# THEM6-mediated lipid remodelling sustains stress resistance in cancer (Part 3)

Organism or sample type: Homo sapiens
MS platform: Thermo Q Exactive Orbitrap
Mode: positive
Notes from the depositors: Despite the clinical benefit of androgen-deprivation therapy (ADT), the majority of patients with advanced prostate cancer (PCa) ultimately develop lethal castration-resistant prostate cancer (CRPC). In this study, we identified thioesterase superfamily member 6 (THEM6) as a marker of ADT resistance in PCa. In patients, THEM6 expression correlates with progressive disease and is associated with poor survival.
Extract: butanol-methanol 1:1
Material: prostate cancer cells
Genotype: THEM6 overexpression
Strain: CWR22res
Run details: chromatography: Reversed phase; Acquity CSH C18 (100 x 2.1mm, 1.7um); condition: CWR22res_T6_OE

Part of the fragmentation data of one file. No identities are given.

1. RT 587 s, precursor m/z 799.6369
184.0727   10000, 185.0761   1725, 583.5356   519, 263.8120   398, 409.4023   396, 181.1698   394, 581.4917   389, 59.0398   361, 338.4090   355, 301.6841   350

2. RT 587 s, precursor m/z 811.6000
184.0731   10000, 146.9816   5347, 628.5317   5171, 811.6074   4509, 752.5217   3389, 86.0965   2411, 509.1967   2102, 59.0341   1487

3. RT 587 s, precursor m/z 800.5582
184.0728   10000, 86.0961   207

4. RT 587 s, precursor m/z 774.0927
184.0728   10000, 185.0761   1373, 186.0785   238, 86.0965   223

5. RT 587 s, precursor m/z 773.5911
184.0727   10000, 185.0763   1166

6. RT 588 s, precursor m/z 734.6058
184.0728   10000, 734.6035   735

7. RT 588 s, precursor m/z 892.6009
707.5884   10000, 91.2912   4661, 761.4362   4551, 560.9953   3184, 80.1887   2625, 124.5082   2546

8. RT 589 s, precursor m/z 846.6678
184.0728   10000, 788.6066   2040, 360.2302   633, 635.2971   630, 613.9008   583, 529.9228   524, 223.2815   523, 186.8707   469

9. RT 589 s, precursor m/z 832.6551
184.0730   10000, 788.6096   2233, 663.4033   683, 359.0594   577, 325.1785   559, 487.1015   512, 281.2676   416, 72.0732   390

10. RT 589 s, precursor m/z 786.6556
184.0728   10000, 185.0765   884, 146.9815   559, 86.0964   416, 784.5759   346

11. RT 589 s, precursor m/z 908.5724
810.5958   10000, 751.5247   5693, 627.5251   4658, 605.5490   1658, 414.7349   1407

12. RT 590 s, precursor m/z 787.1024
184.0727   10000, 146.9814   916, 185.0763   707, 86.0962   558, 371.3025   350, 513.1779   346, 111.0351   324, 218.9256   300, 428.8518   297, 186.0764   292, 124.8469   271, 200.8549   259, 128.1228   248

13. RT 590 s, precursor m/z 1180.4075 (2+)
184.0736   10000, 1679.6716   5117, 944.2939   5054, 642.8397   4719, 535.3336   4565, 268.2353   4236, 237.5111   3867, 376.9274   3823, 253.0010   3813, 272.3289   3770, 345.0702   3567, 253.5906   3418, 224.8197   3218, 185.1337   2583

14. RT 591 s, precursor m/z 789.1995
184.0728   10000, 185.0763   1235

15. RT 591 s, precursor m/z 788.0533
184.0727   10000

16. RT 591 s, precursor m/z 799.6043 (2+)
184.0727   10000, 810.5955   5601, 788.6143   3416, 751.5215   2216, 811.5989   1714, 627.5302   1526, 789.6150   977, 146.9813   765, 752.5266   530, 605.5471   392, 185.0756   316, 628.5363   310

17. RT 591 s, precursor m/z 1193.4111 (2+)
184.0728   10000, 810.5935   7710, 811.5939   5161, 788.6155   4727, 1577.2227   2891, 789.6201   2651, 751.5250   2556, 752.5247   2075, 1599.1581   1807, 1834.6628   1514, 2310.3279   1426, 1912.0382   1376, 627.5350   1333, 1149.9066   1175

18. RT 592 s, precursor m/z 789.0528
184.0728   10000, 185.0763   660

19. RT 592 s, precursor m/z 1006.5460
810.5935   10000, 968.9197   2881, 961.3044   2690, 946.7001   2367, 904.4568   2311, 193.0882   1537, 113.0630   1454, 151.1113   1399, 173.9830   1376, 105.0383   1249, 190.2024   1233, 78.0983   1028

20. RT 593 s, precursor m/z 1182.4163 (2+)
184.0727   10000, 788.6130   4854, 1577.2371   3308, 789.6144   2703, 1576.2262   1387, 1578.2297   755, 185.0763   580, 1290.5437   445, 893.3873   444, 1624.2151   444, 1114.3921   431, 748.0834   377, 675.1298   346, 262.1497   316

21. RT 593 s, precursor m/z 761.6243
184.0728   10000, 185.0766   1307, 761.6158   789

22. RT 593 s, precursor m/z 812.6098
184.0728   10000, 185.0764   1073, 86.0962   239, 146.9812   230

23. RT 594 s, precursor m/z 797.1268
184.0727   10000, 788.6144   1361, 789.6190   388, 185.0762   299, 656.5668   271

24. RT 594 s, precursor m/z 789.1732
184.0728   10000, 185.0762   1240

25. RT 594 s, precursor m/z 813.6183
184.0727   10000, 185.0761   1984, 186.0763   682, 146.9812   399, 86.0963   216

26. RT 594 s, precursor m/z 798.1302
184.0727   10000, 185.0763   909, 789.6185   486, 790.6245   366, 788.6056   223

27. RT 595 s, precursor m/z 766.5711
389.3017   10000, 637.3054   4695, 629.2513   4077, 184.0731   3909, 552.3271   3298, 76.8852   2625

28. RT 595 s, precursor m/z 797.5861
184.0727   10000, 656.5671   2500, 185.0765   870, 789.6200   623, 788.6172   606

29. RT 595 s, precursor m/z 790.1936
184.0727   10000, 185.0763   2253, 186.0772   1008

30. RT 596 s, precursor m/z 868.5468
629.5474   10000, 341.3072   1804, 777.7758   970, 233.7628   956, 520.3687   835, 648.8696   830, 315.0152   824, 61.0747   776, 104.1429   768
